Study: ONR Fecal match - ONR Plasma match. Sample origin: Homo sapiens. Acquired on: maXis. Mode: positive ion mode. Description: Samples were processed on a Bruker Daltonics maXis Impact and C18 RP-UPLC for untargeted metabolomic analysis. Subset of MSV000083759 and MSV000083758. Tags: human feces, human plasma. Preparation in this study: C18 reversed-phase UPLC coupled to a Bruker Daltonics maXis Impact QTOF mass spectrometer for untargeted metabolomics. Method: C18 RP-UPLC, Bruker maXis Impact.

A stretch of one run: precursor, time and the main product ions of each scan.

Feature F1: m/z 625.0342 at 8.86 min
mz	abundance
477.989	0.041
540.005	0.110
558.017	0.037
622.028	1.000
623.031	0.177

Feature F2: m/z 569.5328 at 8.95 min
mz	abundance
95.085	0.018
99.063	0.021
113.079	0.039
117.035	0.047
117.073	0.028
239.238	0.019
295.283	0.020
299.238	0.020
311.312	0.019
313.295	0.035
317.251	0.066
318.254	0.029
331.302	0.029
551.523	0.241
552.528	0.106
553.522	0.023
567.389	0.025
569.532	1.000

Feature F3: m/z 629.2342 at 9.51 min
mz	abundance
242.844	0.078
331.103	1.000
332.102	0.183
343.102	0.497
344.103	0.074
629.242	0.054

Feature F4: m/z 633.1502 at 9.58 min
mz	abundance
73.046	0.014
223.062	0.041
224.066	0.020
225.044	0.014
266.998	0.016
268.997	0.014
281.050	0.021
283.053	0.013
285.009	0.014
287.007	0.015
299.067	0.020
301.061	0.019
355.070	0.049
356.070	0.041
357.069	0.059
358.067	0.022
373.100	0.019
633.149	1.000

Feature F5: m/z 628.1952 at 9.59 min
mz	abundance
73.047	0.089
207.031	0.093
223.063	0.490
224.064	0.101
225.042	0.189
266.999	0.191
281.051	0.202
282.051	0.108
285.009	0.238
299.062	0.269
300.062	0.131
341.020	0.146
355.070	1.000
356.070	0.292
357.068	0.198
359.029	0.142
371.102	0.237
429.089	0.112

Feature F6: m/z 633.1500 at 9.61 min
mz	abundance
73.045	0.020
184.893	0.023
223.063	0.043
225.057	0.044
227.040	0.022
268.995	0.021
281.051	0.025
285.006	0.025
287.003	0.021
299.064	0.021
301.061	0.049
331.102	0.025
355.067	0.049
356.072	0.043
357.068	0.095
358.068	0.023
361.024	0.042
633.150	1.000

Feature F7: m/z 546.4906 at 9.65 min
mz	abundance
80.948	0.221
82.943	0.147
95.085	0.122
184.888	0.138
254.824	0.136
284.813	0.189
493.998	0.135
528.476	0.256
529.481	0.172
543.412	0.127
544.410	0.131
546.486	1.000

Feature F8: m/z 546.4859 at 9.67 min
mz	abundance
115.960	0.076
158.965	0.074
184.887	0.136
196.864	0.085
198.861	0.077
254.818	0.084
298.349	0.105
321.129	0.078
333.276	0.085
494.000	0.102
528.488	0.174
546.490	1.000

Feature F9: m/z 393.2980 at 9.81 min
mz	abundance
121.030	0.061
149.023	1.000
150.028	0.171
184.890	0.102
185.891	0.046

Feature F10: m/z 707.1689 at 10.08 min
mz	abundance
80.949	0.021
224.066	0.024
225.061	0.020
281.052	0.030
283.047	0.017
284.815	0.018
285.009	0.014
299.057	0.025
300.060	0.014
343.013	0.019
355.067	0.049
356.074	0.056
357.067	0.071
358.070	0.021
359.029	0.018
361.024	0.016
431.089	0.017
707.168	1.000

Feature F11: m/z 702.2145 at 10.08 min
mz	abundance
207.032	0.135
223.064	0.466
225.044	0.139
267.000	0.097
281.052	0.233
285.009	0.247
297.079	0.098
299.061	0.233
300.064	0.084
341.020	0.313
355.069	1.000
356.070	0.339
357.069	0.232
359.028	0.280
361.026	0.112
371.100	0.218
373.092	0.089
429.090	0.266

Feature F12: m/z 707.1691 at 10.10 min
mz	abundance
184.887	0.019
223.063	0.031
225.059	0.019
266.997	0.022
281.048	0.020
285.009	0.027
299.062	0.039
301.061	0.035
341.015	0.021
355.072	0.049
356.068	0.030
357.066	0.075
358.067	0.031
359.030	0.018
361.026	0.021
373.101	0.022
431.090	0.018
707.170	1.000

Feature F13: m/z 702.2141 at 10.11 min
mz	abundance
149.043	0.097
223.064	0.415
225.041	0.160
266.998	0.203
281.052	0.307
285.010	0.298
299.063	0.367
300.062	0.169
341.017	0.245
342.017	0.105
355.070	1.000
356.070	0.316
357.067	0.149
359.028	0.325
360.028	0.098
371.099	0.360
372.103	0.123
429.090	0.274

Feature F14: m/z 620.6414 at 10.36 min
mz	abundance
289.942	0.060
309.952	0.041
329.959	0.037
331.954	0.119
351.960	0.068
353.956	0.043
393.970	0.200
395.966	0.039
413.977	0.143
415.973	0.117
455.987	0.204
457.983	0.064
475.994	0.208
477.990	0.391
478.988	0.049
540.006	1.000
541.009	0.116
558.017	0.311

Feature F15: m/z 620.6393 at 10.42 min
mz	abundance
269.937	0.038
289.942	0.055
331.955	0.110
351.960	0.080
353.955	0.054
373.966	0.039
393.970	0.209
395.965	0.038
413.976	0.117
415.972	0.127
455.987	0.158
457.985	0.065
475.993	0.194
477.989	0.389
478.984	0.044
540.006	1.000
541.008	0.116
558.016	0.323

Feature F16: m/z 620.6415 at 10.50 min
mz	abundance
269.937	0.042
289.943	0.062
331.953	0.118
333.948	0.043
351.959	0.083
353.956	0.041
373.965	0.044
393.971	0.203
413.976	0.128
415.973	0.106
455.987	0.189
457.984	0.073
475.994	0.198
477.990	0.356
478.983	0.045
540.006	1.000
541.008	0.115
558.018	0.318

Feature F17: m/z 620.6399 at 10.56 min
mz	abundance
289.942	0.066
290.927	0.039
331.953	0.099
351.960	0.079
353.956	0.056
373.965	0.053
393.970	0.210
395.968	0.037
413.977	0.129
415.973	0.129
455.987	0.184
457.982	0.074
475.993	0.204
477.989	0.369
478.986	0.038
540.006	1.000
541.008	0.112
558.016	0.328

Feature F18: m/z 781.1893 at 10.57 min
mz	abundance
223.063	0.042
281.049	0.028
283.048	0.026
284.813	0.026
285.009	0.038
299.064	0.044
301.061	0.026
343.017	0.028
355.070	0.097
356.072	0.076
357.068	0.080
358.069	0.030
359.031	0.034
360.029	0.030
373.100	0.032
430.090	0.025
431.087	0.043
781.189	1.000

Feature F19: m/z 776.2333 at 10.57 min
mz	abundance
223.063	0.351
225.044	0.098
267.000	0.111
281.052	0.340
282.053	0.088
285.008	0.193
297.086	0.115
299.062	0.285
341.016	0.216
355.069	1.000
356.071	0.380
357.065	0.137
359.029	0.229
371.100	0.281
372.103	0.142
373.097	0.084
429.087	0.232
445.119	0.088

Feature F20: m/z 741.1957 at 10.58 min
mz	abundance
147.063	0.204
149.044	0.573
167.055	0.193
221.084	0.252
225.043	0.192
239.094	0.252
281.051	0.862
282.051	0.272
299.062	1.000
300.061	0.371
341.019	0.405
342.018	0.150
355.072	0.324
359.029	0.573
360.027	0.158
415.034	0.302
416.033	0.172
429.085	0.202

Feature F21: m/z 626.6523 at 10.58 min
mz	abundance
393.970	0.037
477.002	0.049
477.997	0.040
478.991	0.062
540.011	0.060
541.008	0.142
542.012	0.066
559.019	0.056
560.028	0.038
622.029	0.059
623.031	1.000
624.033	0.675
625.036	0.066

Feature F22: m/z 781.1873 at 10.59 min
mz	abundance
223.065	0.051
224.063	0.029
266.991	0.028
281.052	0.070
284.817	0.065
285.008	0.032
299.063	0.051
300.065	0.050
342.768	0.033
355.068	0.061
356.069	0.058
357.067	0.053
360.026	0.025
361.024	0.055
372.100	0.025
373.099	0.037
431.083	0.025
781.187	1.000

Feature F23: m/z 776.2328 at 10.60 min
mz	abundance
223.063	0.245
225.041	0.100
266.999	0.091
281.050	0.184
282.053	0.097
285.009	0.168
299.060	0.253
341.016	0.147
342.025	0.095
355.069	1.000
356.067	0.331
357.071	0.102
358.068	0.125
359.025	0.167
371.099	0.163
372.100	0.158
429.090	0.161
430.089	0.118

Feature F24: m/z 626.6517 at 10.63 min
mz	abundance
190.901	0.038
393.970	0.044
394.974	0.046
456.992	0.040
477.996	0.035
478.987	0.053
540.005	0.050
541.009	0.152
542.009	0.085
559.015	0.052
622.025	0.063
623.032	1.000
624.035	0.827
625.035	0.087

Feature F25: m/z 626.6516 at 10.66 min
mz	abundance
394.976	0.040
414.976	0.038
456.987	0.036
476.992	0.049
477.991	0.032
478.996	0.057
540.005	0.038
541.009	0.177
542.005	0.059
559.018	0.050
560.023	0.042
622.028	0.032
623.031	1.000
624.034	0.567
625.032	0.097

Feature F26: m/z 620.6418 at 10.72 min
mz	abundance
269.938	0.050
289.943	0.065
311.946	0.039
329.958	0.038
331.954	0.108
351.960	0.069
373.964	0.036
393.971	0.197
413.978	0.125
415.973	0.116
455.987	0.182
457.983	0.050
475.993	0.201
477.988	0.364
540.005	1.000
541.010	0.102
558.017	0.302
559.021	0.041

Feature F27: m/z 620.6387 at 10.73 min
mz	abundance
269.936	0.042
289.942	0.071
311.947	0.037
331.953	0.103
351.960	0.083
353.955	0.042
393.970	0.207
413.976	0.136
415.972	0.123
455.989	0.162
457.985	0.060
475.994	0.207
477.990	0.364
478.988	0.042
540.006	1.000
541.009	0.102
558.016	0.321
559.019	0.037

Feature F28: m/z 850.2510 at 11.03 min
mz	abundance
223.064	0.287
225.043	0.112
267.000	0.093
281.049	0.208
285.009	0.164
297.082	0.091
299.060	0.232
341.017	0.203
355.070	1.000
356.072	0.338
357.068	0.218
359.028	0.270
361.026	0.091
371.101	0.336
372.101	0.106
429.089	0.261
430.091	0.115
445.119	0.125

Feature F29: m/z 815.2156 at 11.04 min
mz	abundance
147.066	0.155
149.044	0.132
207.032	0.079
221.084	0.249
239.094	0.206
281.050	0.250
282.051	0.130
285.009	0.101
299.063	0.348
300.060	0.090
341.013	0.072
355.069	1.000
356.070	0.349
357.069	0.153
359.026	0.149
415.039	0.166
416.038	0.089
429.089	0.074

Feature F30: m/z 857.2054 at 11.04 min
mz	abundance
90.976	0.030
190.903	0.082
355.069	0.063
356.071	0.070
357.065	0.060
358.077	0.030
359.065	0.040
371.101	0.030
373.101	0.052
432.091	0.059
855.206	1.000
857.204	0.689

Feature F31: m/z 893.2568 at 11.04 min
mz	abundance
221.083	0.110
223.062	0.191
225.043	0.104
239.094	0.096
281.049	0.147
285.008	0.158
299.060	0.234
341.017	0.179
355.071	1.000
356.069	0.344
357.066	0.228
359.028	0.229
360.029	0.119
371.101	0.262
372.103	0.098
429.088	0.331
430.087	0.147
446.123	0.105

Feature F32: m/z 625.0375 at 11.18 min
mz	abundance
477.990	0.041
540.006	0.114
558.017	0.034
622.029	1.000
623.032	0.179

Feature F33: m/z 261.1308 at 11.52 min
mz	abundance
133.972	0.057
192.877	0.046
202.870	0.088
210.884	0.055
230.887	0.051
259.116	0.105
261.130	1.000

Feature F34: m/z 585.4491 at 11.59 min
mz	abundance
80.948	0.067
107.965	0.039
190.903	0.058
253.103	0.030
529.392	0.058
558.017	0.101
583.300	0.030
585.448	1.000

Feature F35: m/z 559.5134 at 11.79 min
mz	abundance
107.966	0.141
197.078	0.052
557.437	0.088
559.516	1.000

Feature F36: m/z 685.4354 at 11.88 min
mz	abundance
683.437	0.006
685.436	1.000

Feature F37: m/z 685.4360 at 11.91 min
mz	abundance
685.435	1.000

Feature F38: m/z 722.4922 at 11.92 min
mz	abundance
495.265	0.087
551.328	0.084
552.333	0.033
607.391	0.104
608.395	0.040
663.454	0.070
685.436	1.000
686.441	0.261

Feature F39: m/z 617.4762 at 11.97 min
mz	abundance
269.937	0.035
331.953	0.034
393.968	0.066
415.975	0.056
455.988	0.057
475.993	0.076
477.987	0.130
540.007	0.329
558.017	0.112
559.518	1.000
560.522	0.376
561.526	0.073
615.577	0.186

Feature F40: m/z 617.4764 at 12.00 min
mz	abundance
309.952	0.037
331.953	0.074
351.963	0.067
353.956	0.042
373.962	0.040
393.971	0.132
413.980	0.065
415.970	0.088
455.986	0.125
457.980	0.037
475.991	0.136
477.987	0.244
540.007	0.585
558.017	0.202
559.516	1.000
560.521	0.360
561.530	0.067
615.581	0.397

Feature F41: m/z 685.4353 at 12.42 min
mz	abundance
123.039	0.041
226.950	0.041
235.091	0.028
355.069	0.034
359.025	0.044
683.379	0.031
683.624	0.034
685.436	1.000

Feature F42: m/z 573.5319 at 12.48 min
mz	abundance
90.981	0.064
107.967	0.065
132.984	0.068
190.050	0.047
329.156	0.073
571.497	0.079
573.529	1.000

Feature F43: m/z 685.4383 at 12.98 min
mz	abundance
80.946	0.054
137.055	0.065
158.964	0.060
205.051	0.050
209.077	0.047
683.435	0.095
685.435	1.000

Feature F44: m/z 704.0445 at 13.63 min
mz	abundance
602.015	0.054
622.031	0.069
644.011	1.000
645.014	0.233

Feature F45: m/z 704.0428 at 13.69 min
mz	abundance
602.026	0.076
622.027	0.094
644.012	1.000
645.013	0.150
646.014	0.041

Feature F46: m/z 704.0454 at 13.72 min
mz	abundance
602.025	0.050
622.024	0.057
644.012	1.000
645.014	0.166
646.018	0.045
